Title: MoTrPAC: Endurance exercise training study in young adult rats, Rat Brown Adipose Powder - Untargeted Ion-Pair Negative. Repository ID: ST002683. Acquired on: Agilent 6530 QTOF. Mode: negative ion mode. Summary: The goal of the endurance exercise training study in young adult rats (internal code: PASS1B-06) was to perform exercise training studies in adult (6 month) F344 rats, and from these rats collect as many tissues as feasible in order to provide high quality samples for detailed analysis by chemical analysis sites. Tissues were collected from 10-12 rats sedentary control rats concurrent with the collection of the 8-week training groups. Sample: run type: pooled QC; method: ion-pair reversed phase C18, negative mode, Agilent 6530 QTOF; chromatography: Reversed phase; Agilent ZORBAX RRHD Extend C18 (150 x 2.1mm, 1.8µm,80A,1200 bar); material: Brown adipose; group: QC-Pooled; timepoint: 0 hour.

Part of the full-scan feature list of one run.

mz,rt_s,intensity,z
493.111,144,2.1e3,-
308.047,144,2.1e3,-
694.209,144,2.0e3,-
446.177,144,2.0e3,-
396.140,145,8.1e3,1
402.159,145,8.1e3,-
100.934,145,7.2e3,-
441.154,145,5.3e3,-
487.133,145,5.2e3,-
110.025,145,4.1e3,-
118.929,145,3.9e3,-
459.125,145,3.7e3,-
394.073,145,3.3e3,-
467.143,145,3.1e3,-
523.060,145,3.1e3,-
476.076,145,2.9e3,-
726.287,145,2.7e3,-
626.239,145,2.4e3,-
543.129,145,2.3e3,-
390.053,145,2.2e3,-
364.167,145,2.2e3,-
359.004,146,8.6e3,1
541.130,146,4.4e3,-
300.115,146,2.8e3,-
611.178,146,2.5e3,-
134.048,146,2.3e3,-
246.029,146,2.2e3,-
472.127,146,2.1e3,-
325.065,147,7.8e3,-
470.057,147,5.4e3,-
458.103,147,4.3e3,-
478.143,147,3.0e3,-
464.038,147,2.8e3,-
345.991,147,2.6e3,-
472.056,147,2.5e3,-
446.067,147,2.5e3,-
505.088,147,2.4e3,-
605.164,147,2.2e3,-
705.135,147,2.0e3,-
401.052,148,4.0e3,-
441.006,148,3.4e3,-
546.042,148,2.9e3,-
407.067,148,2.3e3,-
528.070,148,2.3e3,-
382.982,148,2.2e3,-
506.023,148,2.2e3,-
552.061,149,3.7e3,-
494.073,149,2.3e3,-
570.050,149,2.1e3,-
347.046,149,2.1e3,-
476.963,151,2.6e3,-
455.995,151,2.0e3,-
398.982,152,6.1e3,1
580.985,152,2.5e3,1
410.939,152,2.4e3,-
450.923,152,2.1e3,-
141.017,153,9.7e3,-
374.993,153,6.3e3,-
556.971,153,5.2e3,1
638.973,153,3.5e3,-
574.951,153,3.1e3,-
656.948,153,2.4e3,-
296.901,153,2.3e3,-
562.985,153,2.0e3,-
480.985,154,5.9e3,-
463.012,154,5.0e3,-
456.995,154,4.0e3,1
387.028,154,2.4e3,-
510.936,155,2.1e3,-
494.938,155,2.0e3,-
381.009,156,7.0e3,-
474.968,156,6.1e3,-
392.965,156,5.1e3,-
232.869,156,3.3e3,-
538.997,156,2.9e3,-
249.980,156,2.7e3,-
576.938,156,2.7e3,-
518.952,156,2.1e3,-
299.006,157,9.4e3,1
316.979,157,5.3e3,-
394.961,157,2.7e3,-
492.945,157,2.5e3,-
318.976,158,3.0e3,-
476.964,158,2.7e3,-
534.919,158,2.5e3,-
217.854,160,3.2e3,-
358.949,160,2.8e3,-
412.933,160,2.6e3,-
276.941,166,3.8e3,-
358.946,166,3.5e3,-
368.924,173,2.2e3,-
305.023,174,3.9e3,-
327.004,176,2.5e3,-
211.064,176,2.1e3,-
287.051,177,3.2e3,-
129.061,178,7.5e3,-
196.029,178,5.0e3,-
369.053,178,2.3e3,-
422.998,184,4.6e3,-
207.045,190,6.1e3,-
306.970,190,2.8e3,-
598.957,191,3.3e3,-
305.021,191,2.3e3,-
518.951,192,2.2e3,-
434.951,194,3.6e3,-
365.919,194,2.8e3,-
558.959,196,2.6e3,-
814.161,197,3.4e3,1
440.968,197,2.6e3,-
616.931,197,2.2e3,-
516.955,198,4.4e3,-
416.980,198,4.0e3,-
400.979,198,2.9e3,-
494.937,198,2.4e3,-
504.999,199,3.0e3,-
498.983,200,4.6e3,-
340.994,200,4.6e3,-
574.949,200,2.8e3,1
368.922,200,2.1e3,-
158.939,201,7.5e3,-
529.924,201,3.0e3,-
334.977,202,3.0e3,-
534.923,202,2.9e3,-
447.921,206,2.6e3,-
367.913,206,2.1e3,-
134.895,207,2.8e3,-
267.935,212,4.2e3,-
557.136,213,4.4e3,-
589.070,213,2.2e3,-
400.982,213,2.1e3,-
349.077,214,8.3e3,1
443.035,214,7.4e3,-
347.947,214,3.8e3,-
507.066,214,3.7e3,-
249.979,214,3.5e3,-
435.966,214,2.8e3,-
633.123,214,2.6e3,-
591.074,214,2.4e3,-
588.065,214,2.0e3,-
425.063,215,7.3e3,-
291.989,215,6.7e3,-
445.032,215,3.6e3,-
465.017,215,3.2e3,-
406.992,215,3.0e3,1
511.953,215,3.0e3,-
189.958,215,2.2e3,-
383.014,216,3.4e3,1
482.981,216,2.8e3,-
431.080,217,2.8e3,1
440.027,218,5.3e3,1
592.941,218,2.1e3,-
117.929,219,3.9e3,-
365.919,219,3.8e3,-
429.949,219,3.5e3,-
436.108,221,4.8e3,1
385.010,221,3.2e3,-
452.073,221,2.1e3,-
151.063,223,5.0e3,-
353.029,223,4.4e3,-
258.980,223,2.1e3,-
349.019,224,7.8e3,1
320.098,224,4.2e3,-
336.063,224,2.2e3,-
366.999,225,8.6e3,1
201.982,225,4.9e3,-
102.056,225,4.8e3,-
100.934,225,3.1e3,-
215.961,226,5.8e3,-
115.921,226,4.0e3,-
227.961,226,2.3e3,-
132.924,227,6.1e3,-
346.012,227,5.8e3,-
515.046,227,3.3e3,-
128.036,227,2.0e3,-
718.020,228,2.4e3,1
371.001,229,3.8e3,-
337.064,229,3.6e3,-
516.048,229,2.9e3,-
168.028,229,2.2e3,-
522.062,230,2.3e3,1
124.008,232,4.6e3,-
216.854,233,3.6e3,-
576.938,235,2.4e3,-
492.946,236,2.1e3,-
392.965,237,4.2e3,-
141.017,239,6.0e3,-
374.993,239,4.7e3,-
529.924,239,4.3e3,-
598.955,239,2.2e3,-
316.979,240,4.1e3,-
516.955,240,3.0e3,-
340.994,240,2.3e3,-
353.963,240,2.2e3,-
474.968,241,4.3e3,-
236.972,241,4.2e3,-
556.971,241,3.8e3,-
455.995,241,2.5e3,-
422.997,241,2.5e3,-
434.951,241,2.3e3,-
412.933,241,2.1e3,-
456.996,242,2.9e3,-
463.013,242,2.5e3,-
494.938,242,2.4e3,-
130.945,243,4.9e3,-
429.950,244,3.9e3,-
59.015,244,2.5e3,-
381.009,245,4.5e3,-
435.965,246,3.1e3,-
347.947,247,3.8e3,-
299.006,248,5.6e3,-
605.911,248,2.7e3,1
574.949,248,2.6e3,-
398.982,249,4.7e3,-
498.983,249,3.4e3,-
159.941,249,2.0e3,-
511.953,250,3.0e3,-
334.977,250,2.2e3,-
416.980,250,2.1e3,-
480.986,251,3.8e3,-
476.963,251,2.9e3,-
117.929,251,2.6e3,-
531.921,251,2.2e3,-
282.085,252,3.9e3,-
267.935,253,3.7e3,-
447.922,253,3.7e3,-
232.870,253,2.2e3,-
400.020,253,2.2e3,-
307.030,256,2.3e3,-
291.063,257,3.4e3,-
320.987,257,2.9e3,-
436.054,257,2.8e3,-
440.066,257,2.7e3,-
325.000,257,2.7e3,-
132.031,258,6.5e3,-
231.956,258,5.4e3,-
287.050,258,4.6e3,-
317.980,258,4.2e3,-
115.921,258,2.8e3,-
321.994,258,2.4e3,-
303.014,259,3.2e3,-
200.973,259,2.2e3,-
229.998,262,2.9e3,-
410.939,263,2.5e3,-
316.979,264,3.6e3,-
234.976,265,9.1e3,-
392.966,265,4.4e3,1
232.870,265,2.5e3,-
299.006,266,4.8e3,-
398.982,266,3.2e3,-
381.009,266,3.2e3,-
480.985,266,3.1e3,1
474.968,267,3.7e3,-
516.955,267,2.7e3,-
556.970,267,2.3e3,-
574.950,267,2.2e3,-
529.925,268,3.8e3,-
365.136,268,3.4e3,-
456.995,268,2.3e3,-
494.938,268,2.2e3,-
368.924,268,2.1e3,-
447.922,269,4.3e3,-
429.950,269,4.0e3,-
374.992,269,3.7e3,-
511.953,269,3.3e3,-
434.951,269,2.3e3,-
598.957,269,2.2e3,-
340.996,270,2.3e3,-
197.032,274,8.3e3,-
165.006,274,5.6e3,-
266.946,274,2.5e3,-
201.958,275,3.1e3,-
255.105,275,2.6e3,-
335.049,275,2.5e3,-
1122.960,276,8.9e3,1
983.001,276,8.9e3,-
955.971,276,7.5e3,-
1062.017,276,7.1e3,-
173.102,276,6.5e3,-
1035.937,276,5.4e3,-
451.114,276,5.2e3,-
346.056,276,4.8e3,-
1045.007,276,4.3e3,-
360.163,276,3.3e3,-
460.143,276,2.9e3,-
442.084,276,2.5e3,-
428.060,276,2.4e3,-
413.094,276,2.2e3,-
349.064,276,2.1e3,-
431.066,276,2.1e3,-
454.121,276,2.1e3,-
164.072,277,7.4e3,-
337.026,277,5.7e3,1
331.091,277,4.6e3,-
322.061,277,4.4e3,1
173.962,277,3.4e3,-
246.075,277,3.0e3,-
351.133,277,2.8e3,-
340.033,277,2.4e3,-
404.065,277,2.3e3,-
504.040,277,2.2e3,-
372.993,277,2.1e3,-
103.921,277,2.1e3,-
427.118,277,2.0e3,-
513.070,277,2.0e3,-
422.036,278,2.6e3,-
419.029,278,2.3e3,-
124.008,280,6.8e3,-
308.099,289,7.6e3,1
408.024,289,2.0e3,-
412.934,291,2.4e3,-
480.986,292,2.3e3,-
434.951,293,2.1e3,-
383.114,294,2.0e3,-
429.950,295,3.7e3,-
516.956,296,2.2e3,-
232.870,296,2.2e3,-
141.017,297,6.3e3,-
447.922,298,4.4e3,-
462.925,298,2.3e3,-
289.883,298,2.2e3,-
347.947,299,4.3e3,-
657.948,299,2.7e3,1
118.925,300,3.4e3,-
189.957,300,3.2e3,-
410.939,300,2.5e3,-
491.964,300,2.2e3,-
569.103,301,8.8e3,1
645.089,301,4.1e3,1
529.925,301,3.8e3,-
627.018,301,3.5e3,-
603.041,301,3.1e3,-
612.115,301,2.4e3,-
365.919,302,8.4e3,1
975.206,302,5.7e3,1
997.188,302,2.6e3,1
605.910,302,2.4e3,-
774.167,303,3.4e3,1
660.054,303,3.4e3,-
504.936,303,2.5e3,-
585.073,303,2.4e3,-
292.992,304,2.0e3,-
286.061,305,5.6e3,-
525.006,309,3.5e3,-
447.063,309,3.1e3,-
526.007,309,3.1e3,-
448.066,309,2.9e3,-
480.994,309,2.6e3,1
463.023,309,2.4e3,-
159.941,309,2.2e3,-
232.976,311,2.6e3,-
267.935,312,4.5e3,1
484.906,312,2.1e3,-
130.945,313,6.1e3,-
312.078,313,3.6e3,-
435.965,313,2.6e3,-
498.983,314,2.3e3,-
449.918,315,2.4e3,-
679.194,316,3.6e3,1
251.974,316,3.1e3,-
492.946,316,2.1e3,-
299.006,317,4.7e3,-
455.994,317,3.2e3,-
415.062,318,3.1e3,-
432.984,318,2.3e3,-
249.979,319,7.2e3,-
134.048,320,4.7e3,-
132.924,320,3.1e3,-
372.099,320,3.0e3,-
543.022,320,2.8e3,-
367.916,320,2.8e3,-
117.929,320,2.3e3,-
485.032,320,2.0e3,-
373.992,320,2.0e3,-
467.034,321,3.3e3,-
544.978,321,3.1e3,1
338.980,321,2.1e3,-
483.031,322,6.2e3,-
687.072,322,4.4e3,-
429.957,322,3.2e3,-
340.937,322,2.9e3,-
399.030,323,3.8e3,-
250.972,323,3.7e3,-
195.051,323,2.3e3,-
247.964,324,3.3e3,-
405.953,324,2.2e3,-
375.020,324,2.2e3,-
423.924,324,2.1e3,-
427.964,324,2.0e3,-
293.049,325,1.0e4,-
323.979,325,6.7e3,1
326.987,325,5.1e3,-
345.960,325,3.9e3,-
353.067,325,3.2e3,-
293.019,325,3.1e3,-
481.997,325,3.0e3,-
369.035,325,2.8e3,-
328.982,325,2.3e3,-
250.975,325,2.2e3,-
420.917,325,2.0e3,-
515.056,326,3.3e3,-
